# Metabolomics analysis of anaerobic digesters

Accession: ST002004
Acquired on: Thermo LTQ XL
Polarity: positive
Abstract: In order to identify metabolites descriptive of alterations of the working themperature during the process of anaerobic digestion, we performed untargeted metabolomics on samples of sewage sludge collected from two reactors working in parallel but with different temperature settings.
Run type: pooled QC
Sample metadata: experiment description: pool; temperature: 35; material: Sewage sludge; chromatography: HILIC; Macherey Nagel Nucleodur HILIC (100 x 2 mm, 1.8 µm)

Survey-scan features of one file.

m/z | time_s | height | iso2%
237.944 | 1161 | 8.7e3 | -
207.992 | 1161 | 7.8e3 | -
227.001 | 1162 | 8.5e3 | -
398.001 | 1162 | 7.8e3 | -
164.090 | 1164 | 7.9e3 | -
98.975 | 1165 | 1.5e4 | -
104.107 | 1165 | 1.1e4 | -
326.067 | 1166 | 1.7e4 | -
164.096 | 1166 | 1.0e4 | -
268.096 | 1167 | 2.6e4 | -
164.079 | 1168 | 1.5e4 | -
64.015 | 1169 | 3.7e5 | -
140.001 | 1169 | 2.1e5 | -
164.098 | 1170 | 1.1e4 | -
309.099 | 1170 | 8.0e3 | -
200.028 | 1171 | 8.7e3 | -
200.020 | 1172 | 1.1e4 | -
185.974 | 1172 | 9.3e3 | -
289.113 | 1173 | 1.1e4 | -
98.975 | 1175 | 1.4e4 | -
164.098 | 1175 | 1.3e4 | -
77.004 | 1175 | 7.8e3 | -
200.025 | 1176 | 1.9e4 | -
138.938 | 1177 | 8.7e3 | -
164.092 | 1177 | 8.0e3 | -
151.096 | 1178 | 1.2e4 | -
192.141 | 1179 | 5.4e4 | -
330.335 | 1180 | 9.1e3 | -
98.975 | 1181 | 1.3e4 | -
96.921 | 1181 | 8.6e3 | -
168.122 | 1181 | 8.5e3 | -
166.115 | 1181 | 8.3e3 | -
83.060 | 1182 | 1.4e4 | -
117.113 | 1182 | 8.1e3 | -
166.106 | 1183 | 1.8e5 | -
286.107 | 1183 | 2.4e4 | -
268.097 | 1183 | 2.2e4 | -
325.072 | 1183 | 1.6e4 | -
358.367 | 1183 | 8.9e3 | -
163.957 | 1183 | 8.8e3 | -
449.216 | 1183 | 8.7e3 | -
205.998 | 1183 | 8.6e3 | -
77.071 | 1184 | 1.5e4 | -
199.180 | 1184 | 1.3e4 | -
109.076 | 1184 | 9.0e3 | -
268.103 | 1185 | 2.0e4 | -
286.123 | 1185 | 1.3e4 | -
207.993 | 1185 | 8.1e3 | -
200.019 | 1186 | 7.8e3 | -
268.097 | 1187 | 2.6e4 | -
120.966 | 1187 | 2.3e4 | -
105.042 | 1187 | 1.5e4 | -
98.975 | 1187 | 1.1e4 | -
193.142 | 1187 | 8.6e3 | -
207.158 | 1187 | 8.0e3 | -
398.002 | 1188 | 1.1e4 | -
166.113 | 1191 | 1.7e4 | -
164.098 | 1191 | 1.6e4 | -
305.087 | 1191 | 8.3e3 | -
139.991 | 1191 | 7.7e3 | -
185.974 | 1192 | 8.5e3 | -
326.067 | 1193 | 2.0e4 | -
146.094 | 1193 | 1.2e4 | -
114.091 | 1194 | 1.7e4 | -
164.091 | 1194 | 8.7e3 | -
146.980 | 1194 | 2.3e4 | -
74.096 | 1195 | 1.3e5 | -
164.104 | 1195 | 3.7e4 | -
274.274 | 1195 | 9.2e3 | -
81.044 | 1196 | 1.0e4 | -
502.373 | 1196 | 1.0e4 | -
286.119 | 1197 | 2.0e4 | -
325.072 | 1197 | 2.0e4 | -
164.124 | 1197 | 1.0e4 | -
165.109 | 1199 | 3.3e5 | -
178.125 | 1199 | 2.9e4 | -
268.102 | 1199 | 1.6e4 | -
158.985 | 1199 | 1.4e4 | -
158.153 | 1199 | 1.0e4 | -
59.047 | 1199 | 7.8e3 | -
288.109 | 1200 | 9.3e4 | -
268.098 | 1200 | 3.1e4 | -
288.117 | 1200 | 1.8e4 | -
168.122 | 1200 | 9.0e3 | -
146.095 | 1200 | 9.0e3 | -
193.143 | 1201 | 9.7e3 | -
112.895 | 1202 | 1.8e4 | -
523.302 | 1202 | 9.6e3 | -
155.154 | 1202 | 7.8e3 | -
325.072 | 1203 | 1.7e4 | -
105.042 | 1203 | 1.5e4 | -
80.993 | 1203 | 9.4e3 | -
164.139 | 1203 | 7.8e3 | -
289.112 | 1204 | 8.7e3 | -
165.109 | 1205 | 3.3e5 | -
81.987 | 1205 | 3.0e4 | -
98.975 | 1205 | 1.0e4 | -
166.106 | 1206 | 1.9e5 | -
326.067 | 1206 | 1.4e4 | -
146.099 | 1206 | 1.4e4 | -
